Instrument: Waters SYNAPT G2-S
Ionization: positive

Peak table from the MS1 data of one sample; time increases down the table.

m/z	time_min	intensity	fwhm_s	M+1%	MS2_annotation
806.564	9.39	6.9e3	35	-
788.505	9.39	6.4e3	25	-
781.498	9.48	1.4e4	56	-
759.491	9.48	1.4e4	39	-
767.478	9.48	1.2e4	68	-
760.582	9.48	1.2e4	42	57
694.436	9.48	1.1e4	39	-
655.412	9.48	1.0e4	56	-
737.479	9.48	1.0e4	30	-
690.423	9.48	8.7e3	52	-
654.407	9.48	8.6e3	56	-
739.446	9.48	8.1e3	42	-
786.597	9.48	7.6e3	44	-
741.476	9.48	6.5e3	26	-
665.910	9.48	6.4e3	30	-
769.490	9.48	6.4e3	69	-
133.086	9.48	6.2e3	81	-
735.955	9.48	6.2e3	26	-
524.369	9.54	1.7e6	18	-	LPC 18:0, C26H54NO7P [M+H]+
746.458	9.54	1.1e4	56	-
711.451	9.54	9.7e3	80	-
703.440	9.54	9.4e3	72	-
716.463	9.54	8.8e3	26	-
763.472	9.54	8.7e3	44	-
794.495	9.54	8.1e3	59	-
831.527	9.54	7.9e3	42	-
813.516	9.54	7.7e3	101	-
827.509	9.54	6.8e3	64	-
843.524	9.54	6.3e3	26	-
635.402	9.54	6.2e3	116	-
762.467	9.54	6.1e3	30	-
738.957	9.54	6.0e3	97	-
626.388	9.54	5.6e3	51	-
765.496	9.54	5.1e3	59	-
754.487	9.54	5.0e3	63	-
798.486	9.54	4.8e3	26	-
683.421	9.62	1.8e4	30	-
745.466	9.62	1.6e4	25	-
720.457	9.62	1.6e4	34	-
709.442	9.62	1.5e4	55	-
